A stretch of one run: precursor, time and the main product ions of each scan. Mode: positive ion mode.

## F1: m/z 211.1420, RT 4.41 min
211.1416 1.00
86.0924 0.27
98.0583 0.24
183.1474 0.10
179.1094 0.09
114.0874 0.09
190.0698 0.08
155.0719 0.08
136.1141 0.08
195.7800 0.08

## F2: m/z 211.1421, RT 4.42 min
211.1434 1.00
86.0941 0.13
105.0319 0.04
156.9990 0.04
155.0854 0.03
86.9513 0.03
87.0978 0.02
146.0251 0.02
140.1345 0.02
153.0642 0.02

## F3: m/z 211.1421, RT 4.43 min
211.1431 1.00
138.1252 0.15
154.0734 0.14
98.0591 0.14
86.1058 0.13
183.1450 0.10
81.0685 0.09
180.9747 0.09
150.1380 0.08
86.0936 0.08

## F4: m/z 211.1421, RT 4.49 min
211.1424 1.00
86.0959 0.12
98.0562 0.09
184.0967 0.06
195.1202 0.05
146.0744 0.05
201.0102 0.05
153.0737 0.04
164.1087 0.04
183.1421 0.04

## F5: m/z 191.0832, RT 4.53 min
191.0833 1.00
189.0660 0.24
165.0723 0.13
187.0558 0.12
176.0597 0.10
187.1160 0.09
169.0226 0.08
168.0467 0.08
152.0557 0.06
178.0251 0.06

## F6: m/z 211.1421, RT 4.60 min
211.1433 1.00
86.0946 0.15
183.1426 0.10
189.0806 0.08
185.0173 0.08
98.0586 0.07
125.9739 0.07
154.0754 0.07
194.0888 0.07
126.0744 0.06

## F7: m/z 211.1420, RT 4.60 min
211.1434 1.00
86.0958 0.19
183.1441 0.19
98.0576 0.18
142.0751 0.15
87.0953 0.13
81.0697 0.12
154.0720 0.10
190.0971 0.10
111.0444 0.09

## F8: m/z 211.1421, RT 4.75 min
211.1431 1.00
86.0942 0.20
114.0895 0.08
183.1449 0.08
155.0694 0.06
98.0599 0.05
84.9396 0.04
139.1293 0.04
143.9881 0.03
84.9611 0.03

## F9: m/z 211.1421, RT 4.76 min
211.1435 1.00
114.0855 0.17
86.0962 0.16
98.0574 0.09
191.0939 0.09
138.1251 0.07
164.0189 0.07
155.1517 0.06
183.1617 0.06
135.1180 0.06

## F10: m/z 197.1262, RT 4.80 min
197.1260 1.00
98.0652 0.10
183.1886 0.10
164.0682 0.09
171.9652 0.09
137.0504 0.09
180.1114 0.08
98.9731 0.07
100.0686 0.07
173.0788 0.07

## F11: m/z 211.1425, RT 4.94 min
211.1414 1.00
86.0956 0.22
154.0729 0.13
98.0580 0.13
152.9512 0.11
145.0303 0.08
115.0265 0.08
151.0629 0.08
181.9680 0.08
80.0570 0.07

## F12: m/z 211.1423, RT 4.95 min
211.1409 1.00
86.0903 0.11
98.1008 0.07
98.0550 0.07
114.0972 0.06
143.9986 0.06
183.1502 0.05
84.9597 0.05
173.0627 0.05
207.0512 0.05

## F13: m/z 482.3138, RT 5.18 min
283.2625 1.00
482.3163 0.22
284.2669 0.16
402.3550 0.07

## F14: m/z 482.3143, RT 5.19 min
283.2601 1.00
482.3122 0.40
284.2669 0.27
402.3648 0.06
312.9276 0.04
440.9063 0.04
205.0430 0.04
327.2093 0.04

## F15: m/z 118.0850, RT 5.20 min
118.0844 1.00
92.0402 0.05

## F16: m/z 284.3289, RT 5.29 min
284.3297 1.00
218.9450 0.12
233.1168 0.11
194.0071 0.09
194.9443 0.09
265.2309 0.09
268.2616 0.09
121.0976 0.08
246.1374 0.08
93.0704 0.08

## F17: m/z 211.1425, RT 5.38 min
211.1411 1.00
114.0900 0.11
86.0944 0.11
183.1561 0.07
154.0701 0.06
206.9281 0.06
189.0753 0.05
98.0630 0.05
189.0183 0.05
149.0608 0.04

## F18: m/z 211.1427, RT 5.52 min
211.1398 1.00
86.1056 0.11
108.9916 0.09
186.1350 0.09
125.9867 0.08
138.1287 0.07
183.1405 0.07
167.1338 0.06
86.0922 0.06
134.0950 0.05

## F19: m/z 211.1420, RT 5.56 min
211.1436 1.00
86.0950 0.17
118.0037 0.10
84.9579 0.07
142.0479 0.06
114.0405 0.06
183.1528 0.05
138.1309 0.05
184.1552 0.05
114.0877 0.04

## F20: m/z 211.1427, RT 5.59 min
211.1412 1.00
86.0995 0.10
196.1205 0.10
114.0837 0.08
98.0632 0.08
172.9575 0.07
86.9629 0.06
141.0613 0.06
154.0717 0.05
170.1885 0.05

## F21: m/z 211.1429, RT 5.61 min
211.1402 1.00
101.0674 0.12
74.9258 0.09
154.0602 0.09
153.0634 0.08
189.0874 0.07
86.0917 0.05
156.0430 0.05

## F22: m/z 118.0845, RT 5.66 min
118.0847 1.00
75.9384 0.11
77.9319 0.07
76.9317 0.05

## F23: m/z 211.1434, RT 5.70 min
211.1409 1.00
86.0927 0.16
98.0609 0.11
123.9991 0.11
162.0622 0.11
137.1046 0.09
176.9987 0.08
138.1246 0.06

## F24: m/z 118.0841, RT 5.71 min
118.0860 1.00
76.9184 0.11
91.9354 0.07
94.9408 0.07

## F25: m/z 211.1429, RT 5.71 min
211.1416 1.00
154.0755 0.16
86.0965 0.15
98.0575 0.12
119.0489 0.11
138.1252 0.09
201.0557 0.07
149.0052 0.06
138.0642 0.06
158.9937 0.04

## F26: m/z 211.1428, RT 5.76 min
211.1416 1.00
155.0606 0.15
208.1030 0.15
86.0939 0.14
125.0709 0.09
154.0719 0.09
169.0795 0.07
168.1173 0.06
203.0202 0.06
156.1548 0.04

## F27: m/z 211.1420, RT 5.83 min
211.1421 1.00
138.1258 0.14
154.0758 0.08
141.1033 0.06
82.0298 0.06
86.0952 0.06
87.0986 0.05
124.0482 0.05
128.9850 0.04
184.9981 0.04

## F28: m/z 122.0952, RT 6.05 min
105.0681 1.00
122.0959 0.39
106.0653 0.13
79.0554 0.08

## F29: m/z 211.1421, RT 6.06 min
211.1422 1.00
86.0974 0.18
98.0598 0.16
154.0745 0.14
138.1263 0.11
167.0236 0.10
143.9777 0.08
166.1123 0.06
183.1382 0.06
100.0726 0.05

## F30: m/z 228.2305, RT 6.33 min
228.2294 1.00
84.0822 0.12
216.1310 0.07
181.0975 0.07
90.9795 0.06
101.1032 0.06
209.1991 0.06
121.0998 0.05
153.0993 0.05
153.0694 0.05

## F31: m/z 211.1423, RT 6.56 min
211.1414 1.00
86.0943 0.25
114.0856 0.12
164.1069 0.08
98.0601 0.07
166.1182 0.06
118.0849 0.06

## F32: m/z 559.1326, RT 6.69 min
559.1298 1.00
301.0670 0.07
357.0655 0.06
223.0599 0.05
225.0438 0.04
211.0051 0.03
374.1026 0.03
373.0933 0.03
371.0869 0.02
372.1090 0.02

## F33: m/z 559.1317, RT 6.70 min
559.1313 1.00
357.0676 0.06
227.0484 0.03
226.0510 0.03
287.0091 0.03
301.0516 0.03
301.2056 0.03
225.0565 0.02
288.0004 0.02
211.0040 0.02

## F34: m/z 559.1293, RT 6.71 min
559.1292 1.00
407.2233 0.07
223.0653 0.06
439.4940 0.06
301.0432 0.05
297.0797 0.05
186.8894 0.05
240.0490 0.05
127.0122 0.05
240.8192 0.05

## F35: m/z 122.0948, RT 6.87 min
105.0702 1.00
122.0965 0.19
79.0534 0.16
106.9100 0.05

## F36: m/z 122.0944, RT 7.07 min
105.0686 1.00
106.0583 0.08
122.0922 0.07
81.9367 0.06

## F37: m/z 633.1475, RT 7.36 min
633.1516 1.00
223.0651 0.05
225.0613 0.04
209.0363 0.03
356.0598 0.03
357.0653 0.03
80.9449 0.03
361.0190 0.02
228.0372 0.02
303.2722 0.02

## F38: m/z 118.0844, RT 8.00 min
118.0856 1.00
76.9313 0.19
112.9583 0.16
96.9383 0.08
107.0174 0.07
94.9496 0.04

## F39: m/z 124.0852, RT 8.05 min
124.0860 1.00
83.0618 0.10

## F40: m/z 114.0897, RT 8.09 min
114.0888 1.00
99.0396 0.19
96.0076 0.14
109.0102 0.11
92.9460 0.07
104.9423 0.07
111.0094 0.07

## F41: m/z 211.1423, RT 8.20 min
211.1435 1.00
86.0937 0.13
109.0983 0.13
153.0637 0.11
157.0724 0.09
150.1242 0.09

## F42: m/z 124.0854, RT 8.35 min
124.0855 1.00
108.0443 0.07
100.9473 0.05

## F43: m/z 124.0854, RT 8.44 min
124.0858 1.00
123.0868 0.12
124.0518 0.03

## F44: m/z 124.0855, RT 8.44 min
124.0861 1.00
84.0444 0.07
80.0543 0.06
83.0582 0.04

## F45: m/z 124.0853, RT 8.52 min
124.0852 1.00
123.0901 0.17

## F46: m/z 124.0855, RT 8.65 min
124.0861 1.00
83.0581 0.11
82.0655 0.07
80.0498 0.06

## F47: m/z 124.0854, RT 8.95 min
124.0859 1.00
83.0579 0.09
106.0724 0.06

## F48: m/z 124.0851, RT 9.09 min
124.0835 1.00
83.0602 0.04

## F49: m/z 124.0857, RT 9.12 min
124.0855 1.00
96.0397 0.04
106.0720 0.04
84.0553 0.03

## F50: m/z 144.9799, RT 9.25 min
121.9647 1.00
144.9804 0.14
123.9616 0.11
131.9589 0.09
98.0595 0.06
117.9516 0.04

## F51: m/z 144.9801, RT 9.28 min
121.9643 1.00
144.9803 0.35
131.9581 0.19
98.0566 0.07
121.9955 0.06
123.9613 0.05

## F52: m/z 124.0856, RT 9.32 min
124.0858 1.00
83.0601 0.04
85.0724 0.04
101.9453 0.03

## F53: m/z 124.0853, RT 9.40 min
124.0864 1.00
83.0588 0.06
106.0720 0.06
108.0394 0.04
82.0645 0.04
107.0592 0.03

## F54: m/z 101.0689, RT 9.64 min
101.0695 1.00
100.0704 0.09
100.1116 0.09
101.0026 0.09
100.0091 0.07

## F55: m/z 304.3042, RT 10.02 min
304.3050 1.00
91.0535 0.36
212.2412 0.15
281.8957 0.09
141.9528 0.08
286.8892 0.08
189.8736 0.08
260.8985 0.08
216.8819 0.08
148.9607 0.07

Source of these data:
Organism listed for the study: Homo sapiens
Instrument: maXis
Sample: strain: Propionibacterium acnes HL053PA2; material: culture supernatant; medium: reinforced clostridial medium; extract: SPE, 100% methanol elution; method: C18 reverse phase, positive ESI, maXis Impact HD; setting: anaerobic
Data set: HMP cultures full set
